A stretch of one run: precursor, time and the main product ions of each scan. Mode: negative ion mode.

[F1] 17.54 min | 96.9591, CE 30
strong (>30%): 96.9590
medium (5-30%): 78.9579 79.9562

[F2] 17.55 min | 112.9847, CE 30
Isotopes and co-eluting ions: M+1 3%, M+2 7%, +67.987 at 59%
strong (>30%): 68.9945

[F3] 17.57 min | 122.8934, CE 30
strong (>30%): 78.9969 87.9243 122.8932
medium (5-30%): 68.0588 94.9918 95.0129 105.9351 111.0480

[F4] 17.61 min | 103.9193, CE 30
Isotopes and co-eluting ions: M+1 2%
strong (>30%): 103.9193
medium (5-30%): 87.9243
weak (<5%): 60.7835 66.6910 71.8215 75.3076 76.6337 78.4566 82.7765 85.2920

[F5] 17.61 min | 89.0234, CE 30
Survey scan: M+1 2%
strong (>30%): 89.0234
weak (<5%): 57.0848 59.5487 71.0126

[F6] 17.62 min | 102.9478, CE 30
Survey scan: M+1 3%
strong (>30%): 87.9243
medium (5-30%): 57.0332

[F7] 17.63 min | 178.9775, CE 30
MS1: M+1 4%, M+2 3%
strong (>30%): 90.9971 134.9873
medium (5-30%): 178.9780

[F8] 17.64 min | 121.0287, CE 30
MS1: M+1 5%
strong (>30%): 121.0287
medium (5-30%): 93.0337
weak (<5%): 52.5067 56.8500 68.3908 111.5391

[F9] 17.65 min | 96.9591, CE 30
strong (>30%): 96.9591
medium (5-30%): 78.9579 79.9562

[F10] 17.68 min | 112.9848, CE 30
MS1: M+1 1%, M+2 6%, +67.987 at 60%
strong (>30%): 68.9945

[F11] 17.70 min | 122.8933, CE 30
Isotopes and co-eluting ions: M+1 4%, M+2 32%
strong (>30%): 78.9969 87.9242 94.9920 122.8934
medium (5-30%): 95.0129

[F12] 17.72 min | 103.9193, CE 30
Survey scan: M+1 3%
strong (>30%): 103.9193
medium (5-30%): 87.9242
weak (<5%): 57.0561

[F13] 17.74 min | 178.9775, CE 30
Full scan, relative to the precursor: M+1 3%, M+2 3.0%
strong (>30%): 90.9971 134.9873
medium (5-30%): 178.9773

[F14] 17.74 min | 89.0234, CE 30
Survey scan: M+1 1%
strong (>30%): 89.0233
weak (<5%): 54.9174 59.0129 65.9039

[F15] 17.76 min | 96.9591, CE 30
strong (>30%): 96.9591
medium (5-30%): 78.9579 79.9562

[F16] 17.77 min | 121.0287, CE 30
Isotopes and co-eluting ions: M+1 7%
strong (>30%): 121.0285
medium (5-30%): 81.9419 93.0333

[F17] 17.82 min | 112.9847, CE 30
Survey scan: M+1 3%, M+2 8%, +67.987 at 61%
strong (>30%): 68.9945

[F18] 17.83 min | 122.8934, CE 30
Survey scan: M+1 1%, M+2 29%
strong (>30%): 78.9970 87.9242 122.8932
medium (5-30%): 94.9920 95.0128 105.9351

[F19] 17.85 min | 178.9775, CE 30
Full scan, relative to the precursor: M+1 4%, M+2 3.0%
strong (>30%): 90.9971 134.9872
medium (5-30%): 178.9776

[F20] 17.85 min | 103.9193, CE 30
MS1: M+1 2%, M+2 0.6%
strong (>30%): 103.9193
medium (5-30%): 87.9242
weak (<5%): 57.0213 66.9126

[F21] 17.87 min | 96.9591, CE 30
strong (>30%): 96.9591
medium (5-30%): 78.9579 79.9562

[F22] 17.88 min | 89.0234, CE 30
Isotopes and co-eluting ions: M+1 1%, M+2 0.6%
strong (>30%): 89.0233
weak (<5%): 53.7571 55.3517 58.0755 59.0125 59.7692 62.1666 62.7393 66.7177 67.3324

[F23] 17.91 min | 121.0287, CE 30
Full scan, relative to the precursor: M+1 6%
strong (>30%): 121.0286
medium (5-30%): 63.5116 93.0336
weak (<5%): 51.7796 54.0586 58.4373 64.5040 92.6280 110.3926 117.6511

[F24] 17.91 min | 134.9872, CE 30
strong (>30%): 90.9970
medium (5-30%): 81.1151 87.9244 90.9237 91.9222 103.9190 104.9269

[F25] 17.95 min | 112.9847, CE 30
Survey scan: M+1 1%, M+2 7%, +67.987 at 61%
strong (>30%): 68.9945

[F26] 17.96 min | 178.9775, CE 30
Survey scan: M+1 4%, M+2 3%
strong (>30%): 90.9971 134.9873
medium (5-30%): 178.9775
weak (<5%): 104.9272

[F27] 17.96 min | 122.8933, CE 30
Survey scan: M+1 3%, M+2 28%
strong (>30%): 78.9969 87.9242 94.9921 95.0127 122.8932
medium (5-30%): 76.9809 87.0822 90.9127 105.9349

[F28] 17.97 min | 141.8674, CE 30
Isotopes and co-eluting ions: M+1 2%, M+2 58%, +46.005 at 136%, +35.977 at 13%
strong (>30%): 123.9011 141.8677
medium (5-30%): 80.8957

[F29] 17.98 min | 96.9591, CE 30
strong (>30%): 96.9591
medium (5-30%): 78.9580 79.9563

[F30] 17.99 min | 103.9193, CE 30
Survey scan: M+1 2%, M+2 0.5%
strong (>30%): 103.9193
medium (5-30%): 87.9243
weak (<5%): 50.8021 70.8886 92.2405 92.6298 92.7684

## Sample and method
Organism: Homo sapiens
Acquired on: Thermo Q Exactive Orbitrap
Preparation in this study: Cells detached with trypsin, extracted in 80% methanol, sonicated 30 min at 4 C, kept at -20 C for 1 h; supernatant analysed by reversed-phase UHPLC (HSS T3) ESI-MS/MS on Q Exactive, positive and negative mode.
This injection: strain: 5637 bladder cancer cell line; material: cultured cells; method: negative mode, reversed phase; time: 24 h; sample source: 5637 cells
Data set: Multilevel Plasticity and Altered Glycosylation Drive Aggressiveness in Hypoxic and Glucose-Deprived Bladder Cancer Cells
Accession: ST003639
